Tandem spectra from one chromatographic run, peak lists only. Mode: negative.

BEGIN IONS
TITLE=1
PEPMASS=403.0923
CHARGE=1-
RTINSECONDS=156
85.9240 5
89.0414 10
173.0025 6
264.9852 44
281.0160 10
297.0107 6
299.0271 11
313.0426 100
315.0228 7
387.0600 8
END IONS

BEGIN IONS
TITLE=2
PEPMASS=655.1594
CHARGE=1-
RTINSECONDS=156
65.0973 10
91.0207 100
149.0088 12
165.0396 39
202.1038 12
223.0278 30
255.8227 10
371.0656 12
575.1648 11
END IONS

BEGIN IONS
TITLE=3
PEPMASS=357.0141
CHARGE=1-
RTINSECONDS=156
72.0292 10
74.8887 9
149.0083 26
159.8955 12
297.0458 72
299.0271 23
299.9393 13
357.0137 100
END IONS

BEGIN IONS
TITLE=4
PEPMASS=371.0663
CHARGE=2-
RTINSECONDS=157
89.0414 100
149.0086 23
223.0279 58
281.0160 17
339.0026 13
371.0656 14
END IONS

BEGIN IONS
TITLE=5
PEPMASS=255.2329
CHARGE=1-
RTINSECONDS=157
255.2329 100
END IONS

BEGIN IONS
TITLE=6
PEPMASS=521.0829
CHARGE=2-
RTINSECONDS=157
59.0124 42
89.0414 69
281.0164 20
282.9951 21
299.0263 20
340.9820 36
371.0660 100
431.0330 13
461.1186 15
521.0836 21
END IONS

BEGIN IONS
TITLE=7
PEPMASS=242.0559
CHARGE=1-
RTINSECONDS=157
91.0207 4
224.0287 15
225.0253 8
226.0256 100
END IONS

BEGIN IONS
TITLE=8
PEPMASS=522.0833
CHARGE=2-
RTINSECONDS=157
59.0124 57
89.0415 88
282.0164 17
300.0280 16
340.9827 18
341.9827 34
371.0668 30
372.0668 100
462.1167 20
522.0833 33
END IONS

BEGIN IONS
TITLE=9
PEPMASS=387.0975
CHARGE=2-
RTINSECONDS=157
74.9893 11
93.0000 10
149.0086 100
165.0399 95
264.9845 11
297.0467 45
299.0261 9
END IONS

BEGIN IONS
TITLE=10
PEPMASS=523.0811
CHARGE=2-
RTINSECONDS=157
59.0124 67
89.0414 100
91.0381 20
284.9923 19
342.9777 31
372.0666 18
373.0641 90
433.0233 30
463.1194 17
523.0847 37
END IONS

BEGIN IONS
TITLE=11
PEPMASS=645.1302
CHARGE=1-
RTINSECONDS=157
56.4232 75
73.8653 84
80.6819 93
115.9777 96
391.4779 100
521.5335 96
END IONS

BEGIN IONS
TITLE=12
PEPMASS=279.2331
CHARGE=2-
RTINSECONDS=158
51.4768 3
51.7982 2
64.5866 3
82.2116 3
115.1385 3
127.4656 3
162.2441 3
162.3494 3
165.9266 3
279.2329 100
END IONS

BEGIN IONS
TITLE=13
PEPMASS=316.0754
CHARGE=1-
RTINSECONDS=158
74.9894 11
75.9887 6
91.0207 100
92.0195 25
92.0251 6
93.0001 14
93.0175 42
93.0233 6
94.9968 6
224.0281 5
END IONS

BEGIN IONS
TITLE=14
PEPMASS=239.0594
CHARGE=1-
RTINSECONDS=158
91.0207 11
223.0280 100
END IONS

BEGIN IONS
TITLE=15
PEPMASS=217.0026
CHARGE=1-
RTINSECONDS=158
59.0124 100
83.8899 4
174.9919 42
217.0027 17
END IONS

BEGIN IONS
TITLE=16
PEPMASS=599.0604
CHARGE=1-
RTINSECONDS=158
79.9116 4
89.9643 4
249.2686 5
270.8014 6
366.8829 5
418.9600 100
490.9970 10
493.8689 6
END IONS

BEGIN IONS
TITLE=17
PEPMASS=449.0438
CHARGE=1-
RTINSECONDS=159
89.0415 13
225.0067 21
227.0053 20
268.9431 100
340.9824 23
342.9621 93
358.9926 73
377.0041 31
433.0146 10
449.0426 97
END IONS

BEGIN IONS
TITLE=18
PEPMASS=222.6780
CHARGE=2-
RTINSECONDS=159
74.9893 100
93.0000 34
149.0085 70
206.9964 44
241.0393 31
END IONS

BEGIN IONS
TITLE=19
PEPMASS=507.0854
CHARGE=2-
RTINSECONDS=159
59.0124 10
89.0414 51
225.0072 22
281.0155 21
282.9954 8
299.0265 8
339.0033 9
371.0661 100
445.0848 11
461.1152 15
END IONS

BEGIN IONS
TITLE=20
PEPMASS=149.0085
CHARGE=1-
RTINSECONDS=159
59.9657 1
74.9893 6
92.9999 7
149.0085 100
END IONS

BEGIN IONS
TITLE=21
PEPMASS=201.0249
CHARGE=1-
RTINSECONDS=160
59.0124 100
159.0137 7
201.0251 12
END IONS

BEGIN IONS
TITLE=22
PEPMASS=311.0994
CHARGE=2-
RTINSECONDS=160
89.0414 83
109.0408 5
149.0081 10
164.1054 5
210.1915 5
221.0489 26
223.0283 14
279.0361 26
297.0494 6
311.0997 100
END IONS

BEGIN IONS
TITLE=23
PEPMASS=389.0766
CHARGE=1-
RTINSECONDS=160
59.0124 21
149.0083 4
208.9759 34
266.9640 9
282.9952 64
299.0265 100
301.0049 9
END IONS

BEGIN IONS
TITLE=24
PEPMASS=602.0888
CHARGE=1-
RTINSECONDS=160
61.9869 100
420.9568 8
421.9589 10
END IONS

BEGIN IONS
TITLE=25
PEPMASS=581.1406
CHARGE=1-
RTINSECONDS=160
91.0209 78
125.9900 27
223.0281 100
282.9961 26
299.0284 33
340.9840 34
431.0334 28
479.3302 26
490.9983 60
521.0823 32
END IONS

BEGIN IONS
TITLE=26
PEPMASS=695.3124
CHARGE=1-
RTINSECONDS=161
59.0124 100
68.8934 19
109.0950 21
130.0313 25
150.1190 21
326.7107 26
398.2230 23
404.7144 23
497.4681 22
END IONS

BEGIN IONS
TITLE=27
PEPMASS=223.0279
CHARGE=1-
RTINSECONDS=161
74.9893 5
93.0001 2
149.0086 3
206.9965 3
223.0280 100
END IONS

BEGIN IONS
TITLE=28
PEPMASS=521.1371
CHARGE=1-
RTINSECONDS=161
59.0124 45
89.0414 67
281.0167 20
282.9958 17
299.0262 18
339.0033 12
340.9826 49
371.0664 100
431.0344 24
461.1143 12
END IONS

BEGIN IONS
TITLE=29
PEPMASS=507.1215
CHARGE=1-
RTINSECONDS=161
89.0414 52
225.0073 15
281.0162 19
282.9966 9
299.0272 8
339.0017 10
355.0348 5
371.0663 100
445.0848 8
461.1152 15
END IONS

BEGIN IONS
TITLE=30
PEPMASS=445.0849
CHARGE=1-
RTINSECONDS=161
89.0414 100
282.9957 12
339.0020 8
355.0348 39
357.0142 7
445.0849 40
END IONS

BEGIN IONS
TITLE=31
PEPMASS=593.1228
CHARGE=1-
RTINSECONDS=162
52.9203 13
89.0415 100
109.9922 16
134.1188 19
154.1822 15
198.1515 17
340.9834 33
421.8360 18
466.4998 18
593.1295 30
END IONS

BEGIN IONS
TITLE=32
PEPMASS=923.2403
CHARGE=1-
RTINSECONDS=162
89.0414 47
281.0158 17
282.9961 5
299.0263 12
339.0033 9
355.0354 4
371.0661 100
445.0848 11
461.1160 35
END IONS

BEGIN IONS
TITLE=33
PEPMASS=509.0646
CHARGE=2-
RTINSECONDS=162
89.0413 57
268.9436 31
342.9626 38
358.9942 34
371.0671 27
373.0631 100
418.9605 96
447.0819 15
449.0432 61
463.1129 20
END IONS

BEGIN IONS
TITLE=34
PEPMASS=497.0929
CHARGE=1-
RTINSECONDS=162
86.0889 79
89.9999 83
263.1109 99
438.9190 100
END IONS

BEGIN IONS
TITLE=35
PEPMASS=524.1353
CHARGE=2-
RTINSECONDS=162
59.0124 41
89.0414 97
341.9839 50
342.9841 74
343.9820 100
357.0395 18
373.0640 19
374.0670 36
417.9965 26
434.0317 85
END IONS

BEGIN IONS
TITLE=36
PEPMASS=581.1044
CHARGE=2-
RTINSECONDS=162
89.0414 43
91.0206 18
223.0283 29
282.9948 22
340.9824 100
342.9622 22
415.0022 29
431.0321 50
490.9987 28
521.0819 94
END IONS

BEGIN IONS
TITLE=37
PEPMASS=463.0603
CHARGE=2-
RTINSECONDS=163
89.0414 86
91.0383 14
281.0160 11
283.0148 20
341.0022 19
357.0346 8
371.0664 17
372.0683 11
373.0642 100
447.0838 12
END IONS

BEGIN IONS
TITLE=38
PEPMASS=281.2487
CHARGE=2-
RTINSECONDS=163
51.7238 2
128.8240 2
149.3931 2
207.2864 3
269.5700 2
281.2487 100
END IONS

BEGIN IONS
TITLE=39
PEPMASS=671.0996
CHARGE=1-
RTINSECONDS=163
490.9999 100
512.3193 4
565.0231 5
END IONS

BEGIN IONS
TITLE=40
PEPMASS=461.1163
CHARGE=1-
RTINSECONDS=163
89.0414 92
264.9852 4
281.0162 28
282.9942 7
339.0034 17
355.0339 8
371.0662 100
445.0851 12
END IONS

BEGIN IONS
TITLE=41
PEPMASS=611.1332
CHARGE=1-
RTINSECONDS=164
89.0415 24
282.9958 13
330.7133 5
340.9829 72
342.9600 5
398.9704 17
415.0006 17
431.0339 33
521.0048 5
521.0836 100
END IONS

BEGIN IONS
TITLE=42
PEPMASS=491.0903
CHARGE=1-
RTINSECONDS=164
89.0414 17
96.9564 14
268.9430 58
340.9843 19
342.9624 91
358.9940 60
377.0046 29
449.0420 100
491.0924 45
END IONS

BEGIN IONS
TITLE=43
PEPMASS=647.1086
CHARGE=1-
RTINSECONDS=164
54.9628 10
60.0546 11
89.0412 23
340.9821 29
431.0314 23
518.3190 15
521.0849 100
END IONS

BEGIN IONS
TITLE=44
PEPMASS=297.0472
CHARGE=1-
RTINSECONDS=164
149.0085 69
223.0285 3
264.9847 46
281.0162 24
282.9945 6
297.0474 100
END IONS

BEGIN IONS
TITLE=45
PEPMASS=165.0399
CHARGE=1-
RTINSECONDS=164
74.9893 6
91.0207 4
92.9999 6
149.0085 100
165.0400 16
END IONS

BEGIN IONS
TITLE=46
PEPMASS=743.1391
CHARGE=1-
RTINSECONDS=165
89.0414 68
284.2129 33
490.9993 100
653.0883 47
707.3147 37
END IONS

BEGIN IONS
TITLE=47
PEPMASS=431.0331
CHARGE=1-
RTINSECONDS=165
62.0541 13
89.0415 45
106.0252 14
149.0087 17
158.1935 17
282.9962 100
299.0269 50
341.0728 19
383.0541 17
431.0343 35
END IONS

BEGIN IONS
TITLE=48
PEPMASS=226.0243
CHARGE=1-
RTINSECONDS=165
74.9893 2
75.9888 1
76.9860 2
93.0001 2
93.9993 2
94.9965 1
150.0081 2
151.0053 1
209.9944 2
226.0259 100
END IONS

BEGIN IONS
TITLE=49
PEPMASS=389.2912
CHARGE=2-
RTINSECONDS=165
59.0124 25
149.0087 7
165.0401 6
208.9759 34
266.9642 9
282.9953 66
299.0267 100
300.0269 5
301.0053 11
373.0457 4
END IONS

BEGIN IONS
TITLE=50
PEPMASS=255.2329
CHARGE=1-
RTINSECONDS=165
255.2329 100
END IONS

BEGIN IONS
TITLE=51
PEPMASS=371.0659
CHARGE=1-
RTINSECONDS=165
89.0414 100
149.0084 14
223.0285 32
281.0158 13
339.0046 8
371.0655 13
END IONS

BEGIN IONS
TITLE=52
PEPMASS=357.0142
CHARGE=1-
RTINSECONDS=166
65.0255 6
89.0130 6
89.0415 10
149.0087 8
264.9861 11
281.0165 7
297.0483 37
299.0269 19
315.0595 12
357.0139 100
END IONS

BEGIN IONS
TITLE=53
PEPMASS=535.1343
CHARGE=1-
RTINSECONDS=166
89.0413 100
224.9551 14
326.3624 14
355.0357 42
379.0298 17
425.9904 15
445.0852 74
501.8347 17
END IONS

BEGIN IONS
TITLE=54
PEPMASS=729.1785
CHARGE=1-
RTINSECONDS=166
71.1036 53
165.0396 100
184.0505 48
292.7004 64
451.6748 60
END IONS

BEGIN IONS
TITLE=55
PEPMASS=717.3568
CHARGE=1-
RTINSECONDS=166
74.0853 21
89.0414 61
200.2242 23
250.1837 24
255.2331 57
281.0168 26
360.9787 22
371.0641 100
570.6999 26
700.1951 24
END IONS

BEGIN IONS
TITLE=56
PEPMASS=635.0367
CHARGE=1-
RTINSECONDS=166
418.9598 100
491.0008 10
END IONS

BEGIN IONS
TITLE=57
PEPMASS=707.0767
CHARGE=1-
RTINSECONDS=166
51.8669 6
60.6342 7
67.0394 7
69.8283 9
89.7582 8
146.2011 8
185.8216 10
490.9998 100
END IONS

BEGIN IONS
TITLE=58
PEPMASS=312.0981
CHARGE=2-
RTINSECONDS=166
59.9654 5
73.9567 4
74.9895 11
89.0415 25
91.0207 100
92.9999 17
222.0504 6
280.0373 10
312.1005 40
END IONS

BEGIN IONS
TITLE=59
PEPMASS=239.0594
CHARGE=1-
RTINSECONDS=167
91.0207 10
223.0280 100
END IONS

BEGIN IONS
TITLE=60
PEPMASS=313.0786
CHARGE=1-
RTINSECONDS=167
74.9893 15
91.0207 100
92.9999 11
END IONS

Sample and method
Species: Homo sapiens
Acquired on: Thermo Scientific Q Exactive Orbitrap
Study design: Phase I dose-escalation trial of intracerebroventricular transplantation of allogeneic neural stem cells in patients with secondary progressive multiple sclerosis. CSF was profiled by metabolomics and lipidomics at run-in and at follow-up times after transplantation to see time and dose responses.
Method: lipidomics negative mode
Treatment: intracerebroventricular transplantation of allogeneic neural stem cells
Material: cerebrospinal fluid
Time: 12 months after transplantation
Clinical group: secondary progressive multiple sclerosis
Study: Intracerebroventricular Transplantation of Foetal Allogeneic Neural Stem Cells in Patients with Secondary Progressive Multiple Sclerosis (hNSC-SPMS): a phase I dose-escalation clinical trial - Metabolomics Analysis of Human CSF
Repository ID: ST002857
